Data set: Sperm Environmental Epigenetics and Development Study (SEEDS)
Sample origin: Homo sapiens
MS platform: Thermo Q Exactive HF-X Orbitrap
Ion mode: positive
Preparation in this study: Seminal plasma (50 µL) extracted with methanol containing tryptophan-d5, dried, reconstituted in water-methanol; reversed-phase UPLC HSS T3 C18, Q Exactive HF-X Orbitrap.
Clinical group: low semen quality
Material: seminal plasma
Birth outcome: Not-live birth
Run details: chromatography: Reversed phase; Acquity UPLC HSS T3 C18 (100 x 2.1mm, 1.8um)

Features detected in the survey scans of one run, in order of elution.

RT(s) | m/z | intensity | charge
34 | 265.0907 | 1.1e6 | -
35 | 216.0147 | 1.5e7 | -
35 | 185.0688 | 1.0e7 | -
35 | 305.1195 | 7.9e6 | -
35 | 257.0620 | 3.1e6 | -
35 | 359.1647 | 1.0e6 | -
36 | 116.0707 | 1.8e7 | -
36 | 284.1352 | 1.1e7 | -
36 | 218.1500 | 9.6e6 | -
36 | 83.0604 | 3.0e6 | -
37 | 337.1716 | 9.2e6 | -
37 | 88.0758 | 4.2e6 | -
37 | 138.5814 | 3.8e6 | -
37 | 98.9837 | 3.2e6 | -
39 | 148.0796 | 2.5e7 | 1
39 | 74.0601 | 2.3e7 | -
39 | 121.0690 | 2.1e7 | -
39 | 104.0708 | 1.8e7 | -
39 | 220.0816 | 1.3e7 | -
39 | 216.0632 | 9.9e6 | -
39 | 234.1084 | 7.6e6 | -
39 | 101.0710 | 3.6e6 | -
39 | 142.0265 | 3.0e6 | -
39 | 86.0601 | 2.8e6 | -
39 | 238.0921 | 1.3e7 | -
39 | 126.0221 | 8.0e6 | -
39 | 202.0710 | 2.7e6 | -
39 | 375.1507 | 1.3e6 | -
40 | 115.0389 | 2.0e7 | -
40 | 87.0441 | 1.9e7 | -
40 | 163.0601 | 1.8e7 | -
40 | 260.0529 | 1.7e7 | -
40 | 129.0547 | 1.6e7 | -
40 | 261.0369 | 1.5e7 | -
40 | 279.1186 | 1.5e7 | -
40 | 243.0264 | 1.4e7 | -
40 | 81.0336 | 1.2e7 | -
40 | 165.0759 | 1.1e7 | -
40 | 146.0813 | 9.5e6 | -
40 | 146.0530 | 9.3e6 | -
40 | 252.1077 | 8.8e6 | -
40 | 335.0735 | 8.5e6 | -
40 | 101.0234 | 8.4e6 | -
40 | 124.0394 | 8.2e6 | -
40 | 117.0547 | 8.0e6 | -
40 | 147.0654 | 6.8e6 | -
40 | 196.0605 | 6.3e6 | -
40 | 173.0210 | 6.2e6 | -
40 | 111.0442 | 6.2e6 | -
40 | 159.0653 | 6.1e6 | -
40 | 225.0870 | 6.1e6 | -
40 | 365.1053 | 5.8e6 | -
40 | 266.1234 | 5.2e6 | -
40 | 273.1080 | 5.1e6 | -
40 | 234.0971 | 5.1e6 | -
40 | 73.0285 | 4.7e6 | -
40 | 105.0547 | 4.5e6 | -
40 | 112.9999 | 4.5e6 | -
40 | 170.0448 | 4.4e6 | -
40 | 172.0605 | 4.2e6 | -
40 | 180.0868 | 4.2e6 | -
40 | 217.0820 | 4.0e6 | -
40 | 314.0981 | 3.5e6 | -
40 | 284.0869 | 2.4e6 | -
40 | 255.0645 | 2.3e6 | -
40 | 305.1343 | 1.7e6 | -
40 | 216.0867 | 1.5e6 | -
40 | 71.0492 | 1.5e6 | -
40 | 217.1184 | 8.2e5 | -
41 | 129.0659 | 1.8e7 | -
41 | 292.1025 | 1.4e7 | -
41 | 264.1077 | 6.8e6 | -
41 | 187.0713 | 6.1e6 | -
41 | 119.0340 | 5.2e6 | -
41 | 133.0495 | 2.2e6 | -
42 | 253.6262 | 9.6e6 | -
42 | 277.1398 | 7.8e6 | -
42 | 87.0794 | 7.7e6 | -
42 | 93.0547 | 4.3e6 | -
43 | 270.1083 | 2.3e7 | -
43 | 366.1394 | 1.1e7 | -
43 | 90.0914 | 1.1e7 | -
43 | 302.0982 | 8.1e6 | -
43 | 512.1976 | 6.9e6 | -
43 | 162.0761 | 6.6e6 | -
43 | 280.1025 | 4.7e6 | -
43 | 255.0974 | 4.7e6 | -
43 | 75.0441 | 4.1e6 | -
43 | 288.1189 | 3.6e6 | -
43 | 405.1980 | 3.5e6 | -
43 | 173.0422 | 2.7e6 | -
43 | 232.0816 | 2.3e6 | -
43 | 551.2680 | 2.1e6 | -
43 | 332.0951 | 2.0e6 | -
43 | 94.0652 | 1.9e6 | -
43 | 174.0762 | 1.4e6 | -
44 | 178.0711 | 2.1e7 | -
44 | 333.1403 | 1.9e7 | -
44 | 98.0601 | 1.5e7 | -
44 | 351.6155 | 1.4e7 | -
44 | 261.1557 | 9.0e6 | -
44 | 190.0823 | 8.4e6 | -
44 | 341.1553 | 6.4e6 | -
44 | 218.1500 | 6.3e6 | -
44 | 369.1503 | 6.1e6 | -
44 | 108.0444 | 5.5e6 | -
44 | 318.1295 | 5.3e6 | -
44 | 110.0238 | 5.0e6 | -
44 | 438.2083 | 4.9e6 | -
44 | 140.0707 | 4.8e6 | -
44 | 443.1873 | 4.6e6 | -
44 | 263.0873 | 4.6e6 | -
44 | 114.0551 | 4.4e6 | -
44 | 496.0990 | 3.4e6 | -
44 | 110.0601 | 3.2e6 | -
44 | 156.0656 | 2.9e6 | -
44 | 245.0769 | 2.6e6 | -
44 | 397.1453 | 2.5e6 | -
44 | 257.0218 | 2.3e6 | -
44 | 85.0397 | 2.1e6 | -
44 | 366.1503 | 1.8e6 | -
44 | 173.0558 | 1.7e6 | -
44 | 80.0495 | 1.6e6 | -
44 | 291.1549 | 1.6e6 | -
44 | 122.0602 | 1.3e6 | -
44 | 201.1234 | 1.1e6 | -
44 | 214.1017 | 9.7e5 | -
45 | 171.0765 | 2.2e7 | -
45 | 224.1129 | 6.9e6 | -
45 | 498.1931 | 5.2e6 | -
45 | 295.1562 | 3.7e6 | -
45 | 335.0947 | 3.3e6 | -
45 | 213.0869 | 2.9e6 | -
45 | 237.1598 | 2.8e6 | -
45 | 192.0867 | 2.4e6 | -
45 | 380.2026 | 1.4e6 | -
45 | 219.0976 | 1.4e6 | -
45 | 131.0817 | 1.3e6 | -
45 | 321.0140 | 1.2e6 | -
46 | 241.0819 | 2.4e7 | -
46 | 114.0915 | 2.2e7 | -
46 | 296.6511 | 1.7e7 | -
46 | 238.0380 | 1.0e7 | -
46 | 101.0598 | 1.0e7 | -
46 | 464.2353 | 9.5e6 | -
46 | 203.1027 | 9.2e6 | 1
46 | 208.1180 | 7.7e6 | -
46 | 384.1500 | 6.6e6 | -
46 | 279.1067 | 4.6e6 | -
46 | 530.2085 | 4.1e6 | -
46 | 206.1023 | 3.1e6 | -
46 | 441.1715 | 2.8e6 | -
46 | 295.1023 | 2.1e6 | -
46 | 143.0339 | 1.9e6 | -
46 | 275.1713 | 1.9e6 | -
46 | 327.1300 | 1.3e6 | -
46 | 112.0758 | 1.1e6 | -
47 | 597.7610 | 2.3e7 | -
47 | 161.1366 | 2.1e7 | -
47 | 246.1085 | 2.0e7 | 1
47 | 130.0864 | 1.9e7 | -
47 | 274.0920 | 8.1e6 | -
47 | 439.2100 | 5.1e6 | -
47 | 364.1350 | 4.6e6 | -
47 | 255.1087 | 4.0e6 | -
47 | 322.0220 | 3.2e6 | -
47 | 139.5311 | 2.4e6 | -
47 | 249.0569 | 2.3e6 | -
47 | 248.1605 | 2.1e6 | -
47 | 352.1349 | 2.0e6 | -
47 | 262.1509 | 1.9e6 | -
47 | 129.1024 | 1.7e6 | -
48 | 190.0711 | 1.3e7 | -
48 | 134.1177 | 8.2e6 | -
48 | 241.0707 | 6.3e6 | -
48 | 220.5575 | 1.8e6 | -
49 | 169.0609 | 5.7e6 | -
49 | 160.0606 | 4.9e6 | -
49 | 234.0609 | 2.2e6 | -
49 | 142.0500 | 2.1e6 | -
49 | 111.0918 | 1.2e6 | -
50 | 101.0234 | 2.5e7 | -
50 | 115.0391 | 1.2e7 | -
50 | 192.0326 | 1.0e7 | -
50 | 103.0391 | 9.6e6 | -
50 | 226.5393 | 4.2e6 | -
50 | 143.0340 | 3.4e6 | -
50 | 176.0272 | 3.2e6 | -
50 | 292.9590 | 2.8e6 | -
50 | 111.0554 | 2.5e6 | -
50 | 349.1104 | 1.9e6 | -
50 | 198.0286 | 1.8e6 | -
50 | 468.0440 | 1.7e6 | -
50 | 207.0501 | 1.4e6 | -
50 | 324.0590 | 1.4e6 | -
50 | 306.0819 | 1.2e6 | -
50 | 228.0867 | 9.9e5 | -
50 | 257.1132 | 8.6e5 | -
50 | 184.0607 | 6.8e5 | -
50 | 82.0652 | 6.5e5 | -
51 | 187.0579 | 2.4e7 | 1
51 | 203.0527 | 1.3e7 | 1
51 | 316.6612 | 9.6e6 | -
51 | 151.5606 | 9.4e6 | 2
51 | 91.0391 | 8.3e6 | -
51 | 260.0765 | 6.1e6 | -
51 | 309.1656 | 5.0e6 | -
51 | 293.1343 | 3.8e6 | -
51 | 319.4858 | 3.4e6 | -
51 | 214.0711 | 3.0e6 | -
51 | 544.2481 | 2.7e6 | -
51 | 185.0422 | 2.7e6 | -
51 | 249.0984 | 2.6e6 | -
51 | 405.1617 | 2.6e6 | -
51 | 334.1245 | 2.4e6 | -
51 | 265.0005 | 2.2e6 | -
51 | 212.1085 | 1.9e6 | -
51 | 249.0281 | 1.9e6 | -
51 | 130.5553 | 1.7e6 | -
51 | 126.0221 | 1.7e6 | -
51 | 257.1244 | 1.5e6 | -
51 | 102.1152 | 1.5e6 | -
51 | 264.1140 | 1.1e6 | -
51 | 164.0919 | 9.2e5 | -
52 | 467.5436 | 1.9e7 | 3
52 | 194.0483 | 1.1e7 | -
52 | 272.6273 | 9.0e6 | 2
52 | 350.9092 | 6.2e6 | -
52 | 136.9533 | 5.1e6 | -
52 | 146.0450 | 5.0e6 | -
52 | 700.8122 | 4.5e6 | 2
52 | 351.1599 | 3.5e6 | -
52 | 128.0344 | 3.1e6 | -
52 | 675.2462 | 2.7e6 | -
52 | 266.1234 | 1.1e6 | -
52 | 127.0503 | 6.6e5 | -
52 | 291.0687 | 6.4e5 | -
53 | 199.0215 | 2.3e7 | -
53 | 95.0129 | 2.2e7 | -
53 | 141.0660 | 2.0e7 | -
53 | 141.0184 | 1.8e7 | -
53 | 129.0184 | 1.4e7 | -
53 | 173.0922 | 1.1e7 | -
53 | 628.2692 | 9.4e6 | -
53 | 113.0234 | 4.2e6 | -
53 | 123.0554 | 4.1e6 | -
53 | 118.9427 | 3.5e6 | -
53 | 72.0800 | 3.3e6 | -
53 | 423.2069 | 3.1e6 | -
53 | 170.0427 | 2.9e6 | -
53 | 111.0078 | 1.9e6 | -
53 | 131.0341 | 1.5e6 | -
53 | 298.1322 | 1.3e6 | -
53 | 368.1553 | 1.2e6 | -
53 | 230.1024 | 9.5e5 | -
53 | 148.9756 | 8.1e5 | -
54 | 174.0875 | 1.9e7 | 1
54 | 135.0842 | 5.7e6 | -
54 | 269.1607 | 3.7e6 | -
54 | 215.6060 | 3.3e6 | -
54 | 164.0707 | 3.2e6 | -
54 | 350.1447 | 1.6e6 | -
54 | 112.0500 | 1.1e6 | -
55 | 400.5182 | 1.7e7 | -
55 | 339.1761 | 1.6e7 | -
55 | 600.2741 | 7.6e6 | -
55 | 266.0747 | 6.1e6 | -
55 | 300.6405 | 5.8e6 | -
55 | 331.6587 | 4.4e6 | 2
55 | 246.0971 | 2.4e6 | -
55 | 72.0826 | 2.0e6 | -
55 | 72.0429 | 1.9e6 | -
55 | 298.1496 | 1.9e6 | -
55 | 564.2711 | 1.0e6 | -
56 | 372.1877 | 2.3e7 | 1
56 | 140.0683 | 1.5e7 | -
56 | 373.6826 | 1.3e7 | -
56 | 235.1652 | 7.2e6 | -
56 | 246.1085 | 6.3e6 | -
56 | 172.1332 | 3.2e6 | -
56 | 216.0980 | 2.7e6 | -
56 | 73.0779 | 2.1e6 | -
56 | 218.0111 | 1.2e6 | -
56 | 112.0870 | 8.5e5 | -
58 | 252.0954 | 2.3e7 | -
58 | 144.1020 | 7.7e6 | -
58 | 219.0976 | 7.3e6 | -
58 | 407.6518 | 6.1e6 | -
58 | 246.1448 | 3.8e6 | -
58 | 359.1197 | 3.1e6 | -
59 | 213.0870 | 2.4e7 | 1
59 | 195.0766 | 2.2e7 | 1
59 | 477.7310 | 1.6e7 | -
59 | 212.1030 | 1.3e7 | -
59 | 125.0711 | 9.1e6 | -
59 | 178.0864 | 7.2e6 | -
59 | 205.1206 | 6.1e6 | -
59 | 209.1025 | 2.5e6 | -
59 | 231.1108 | 2.4e6 | -
59 | 102.0914 | 1.9e6 | -
59 | 70.0653 | 1.4e6 | -
59 | 143.0817 | 9.7e5 | -
60 | 144.1021 | 2.0e7 | -
60 | 166.0725 | 9.6e6 | -
60 | 186.0874 | 6.1e6 | -
60 | 189.1235 | 5.7e6 | -
60 | 318.1559 | 3.3e6 | -
60 | 118.0501 | 1.5e6 | -
60 | 226.1056 | 1.4e6 | -
60 | 219.1341 | 1.3e6 | -
60 | 190.1075 | 1.2e6 | -
60 | 439.1560 | 1.1e6 | -
60 | 126.0915 | 1.1e6 | -
61 | 203.1392 | 1.1e7 | -
61 | 150.9690 | 8.1e6 | -
61 | 102.9703 | 7.8e6 | -
61 | 132.9584 | 7.6e6 | -
61 | 163.9767 | 7.3e6 | -
61 | 147.0290 | 5.8e6 | -
61 | 166.0864 | 5.8e6 | -
61 | 84.9598 | 4.6e6 | -
61 | 120.9810 | 4.5e6 | -
61 | 149.9612 | 4.1e6 | -
61 | 284.1241 | 3.7e6 | -
61 | 164.9846 | 3.3e6 | -
61 | 116.9861 | 3.1e6 | -
61 | 159.0133 | 2.5e6 | -
61 | 104.9635 | 2.3e6 | -
61 | 134.9966 | 2.2e6 | -
61 | 115.0504 | 2.1e6 | -
61 | 144.9976 | 1.8e6 | -
61 | 112.0758 | 1.8e6 | -
61 | 167.9717 | 1.7e6 | -
61 | 173.0289 | 1.7e6 | -
61 | 181.9873 | 1.3e6 | -
61 | 122.9741 | 1.3e6 | -
61 | 177.9562 | 1.2e6 | -
61 | 187.0081 | 8.2e5 | -
62 | 244.1180 | 2.1e7 | 1
62 | 203.1028 | 1.9e7 | 1
62 | 134.1177 | 1.5e7 | -
62 | 158.1177 | 1.4e7 | -
62 | 274.1495 | 1.3e7 | -
62 | 231.0976 | 6.7e6 | -
62 | 400.1327 | 6.6e6 | -
62 | 140.0707 | 4.3e6 | -
62 | 360.1401 | 3.9e6 | -
62 | 302.1209 | 3.8e6 | -
62 | 259.0925 | 3.6e6 | -
62 | 228.0867 | 3.2e6 | -
62 | 94.5359 | 3.2e6 | -
62 | 470.2418 | 2.9e6 | -
62 | 198.1126 | 2.7e6 | -
62 | 379.1482 | 2.7e6 | -
62 | 185.0922 | 2.2e6 | -
62 | 184.0970 | 2.0e6 | -
62 | 94.5369 | 1.9e6 | -
62 | 128.1071 | 1.9e6 | -
62 | 234.0973 | 1.8e6 | -
62 | 189.0871 | 1.7e6 | -
62 | 219.0500 | 1.7e6 | -
62 | 196.0970 | 1.7e6 | -
62 | 259.0424 | 1.5e6 | -
62 | 70.0334 | 1.3e6 | -
62 | 241.0821 | 9.5e5 | -
62 | 118.9791 | 8.2e5 | -
62 | 119.1261 | 6.7e5 | -
64 | 448.4680 | 2.6e7 | -
64 | 526.2695 | 2.5e7 | 3
64 | 358.9757 | 2.2e7 | -
64 | 411.8739 | 1.8e7 | -
64 | 373.1718 | 1.3e7 | -
64 | 112.0506 | 1.2e7 | -
64 | 894.4260 | 9.0e6 | -
64 | 395.1674 | 6.0e6 | -
64 | 390.1371 | 5.5e6 | -
64 | 436.7096 | 4.7e6 | -
64 | 368.1554 | 3.2e6 | -
64 | 129.0660 | 6.4e5 | -
65 | 190.9638 | 2.3e7 | -
65 | 174.9915 | 1.8e7 | -
65 | 128.0708 | 9.6e6 | -
65 | 395.4550 | 9.0e6 | -
65 | 113.0210 | 8.1e6 | -
65 | 145.1337 | 7.7e6 | -
65 | 193.0021 | 7.3e6 | -
65 | 265.0231 | 4.0e6 | -
65 | 221.9822 | 2.8e6 | -
65 | 167.0565 | 2.5e6 | -
65 | 220.5575 | 2.1e6 | -
65 | 207.9666 | 1.9e6 | -
65 | 280.9953 | 1.8e6 | -
65 | 220.1180 | 1.8e6 | -
65 | 207.0177 | 1.7e6 | -
65 | 205.9875 | 1.3e6 | -
65 | 176.9846 | 1.2e6 | -
65 | 237.0793 | 1.0e6 | -
65 | 167.0298 | 1.0e6 | -
65 | 83.0604 | 8.7e5 | -
65 | 104.1090 | 7.5e5 | -
